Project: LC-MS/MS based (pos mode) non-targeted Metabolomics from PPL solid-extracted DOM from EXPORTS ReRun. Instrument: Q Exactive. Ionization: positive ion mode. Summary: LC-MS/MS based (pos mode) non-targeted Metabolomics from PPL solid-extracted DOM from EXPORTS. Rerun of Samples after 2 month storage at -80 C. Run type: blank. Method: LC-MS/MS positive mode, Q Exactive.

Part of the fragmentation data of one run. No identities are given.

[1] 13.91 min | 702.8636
(90.977 72)
(158.964 61)
(224.909 1)
(226.951 100)
(294.939 3)
(362.928 6)

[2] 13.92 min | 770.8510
(90.977 56)
(100.949 1)
(158.964 59)
(220.231 2)
(220.256 2)
(226.952 100)
(226.989 1)
(294.939 4)
(303.326 2)
(362.926 11)

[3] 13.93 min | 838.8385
(90.977 47)
(158.964 48)
(181.050 1)
(226.951 100)
(226.973 2)
(241.246 1)
(294.938 5)
(303.334 5)
(362.926 20)
(430.914 6)
(719.727 2)

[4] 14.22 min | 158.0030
(53.039 2)
(55.935 2)
(57.034 2)
(57.071 2)
(58.066 2)
(59.061 3)
(63.003 3)
(72.081 4)
(74.061 2)
(78.998 16)
(87.056 5)
(90.948 2)
(97.008 31)
(100.076 4)
(106.992 39)
(112.088 2)
(113.060 3)
(115.087 2)
(116.071 2)
(125.003 100)
(140.082 2)
(148.019 2)

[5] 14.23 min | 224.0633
(72.045 6)
(83.930 3)
(84.938 4)
(102.948 14)
(107.050 3)
(114.949 7)
(132.959 7)
(137.964 14)
(142.966 6)
(150.100 11)
(153.959 20)
(155.975 100)
(156.983 20)
(159.946 14)
(174.992 4)
(177.957 61)
(200.972 51)
(208.034 4)
(210.013 6)
(224.064 11)

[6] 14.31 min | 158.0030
(53.039 2)
(55.935 1)
(57.034 1)
(63.003 3)
(70.066 1)
(72.081 4)
(72.938 1)
(74.061 2)
(78.998 15)
(87.056 4)
(95.050 1)
(97.008 29)
(98.072 1)
(100.076 3)
(106.992 38)
(112.087 3)
(113.060 2)
(113.964 1)
(115.087 2)
(116.071 2)
(116.972 1)
(125.003 100)

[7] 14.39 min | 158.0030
(53.039 1)
(55.935 1)
(57.034 2)
(58.066 1)
(63.003 4)
(72.081 4)
(72.938 1)
(74.061 1)
(78.998 16)
(87.056 3)
(90.948 1)
(95.050 1)
(97.008 29)
(100.076 2)
(106.992 39)
(112.088 1)
(113.060 2)
(113.964 1)
(115.087 1)
(125.003 100)
(148.019 2)
(158.003 1)

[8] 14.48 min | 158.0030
(55.935 1)
(63.003 3)
(72.081 3)
(78.998 15)
(87.056 2)
(97.008 28)
(100.076 1)
(106.992 41)
(113.059 1)
(116.071 1)
(116.972 1)
(125.003 100)
(148.018 1)
(152.997 1)
(158.003 1)

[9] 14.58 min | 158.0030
(63.003 3)
(72.082 2)
(78.998 15)
(87.056 2)
(97.008 28)
(100.076 1)
(106.992 38)
(113.060 1)
(116.071 1)
(125.003 100)
(148.019 2)

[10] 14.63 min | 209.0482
(55.018 17)
(66.885 14)
(75.051 18)
(117.960 22)
(125.082 43)
(155.975 26)
(179.794 18)
(191.047 34)
(203.882 31)
(203.939 31)
(207.033 26)
(209.048 100)

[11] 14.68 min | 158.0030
(63.003 4)
(72.081 2)
(78.998 15)
(97.008 29)
(100.076 1)
(106.992 41)
(113.060 1)
(125.003 100)
(148.019 2)
(158.003 1)

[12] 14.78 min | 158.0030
(63.003 3)
(78.998 15)
(97.008 28)
(106.992 42)
(125.003 100)
(148.018 1)
(158.003 1)

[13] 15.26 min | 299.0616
(73.047 19)
(218.062 100)
(268.996 24)
(285.029 67)
(299.061 93)

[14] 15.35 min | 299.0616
(73.047 27)
(91.058 20)
(107.019 19)
(218.063 100)
(218.089 32)
(227.041 17)
(268.997 20)
(285.028 100)
(299.061 90)

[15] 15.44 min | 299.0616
(67.056 14)
(91.058 19)
(120.130 15)
(218.047 17)
(218.073 86)
(236.079 15)
(249.292 13)
(256.201 13)
(268.995 29)
(285.028 93)
(299.062 100)

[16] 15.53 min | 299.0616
(73.048 30)
(75.938 11)
(75.944 13)
(91.058 21)
(131.010 13)
(217.922 100)
(268.996 21)
(283.029 21)
(285.029 81)
(299.061 89)

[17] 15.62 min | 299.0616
(73.047 20)
(91.057 33)
(106.122 15)
(220.842 34)
(220.867 32)
(232.158 16)
(268.996 19)
(285.028 75)
(299.061 100)

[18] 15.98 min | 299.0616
(68.996 15)
(73.047 26)
(74.056 14)
(91.058 21)
(143.123 17)
(268.996 29)
(285.027 92)
(299.063 100)
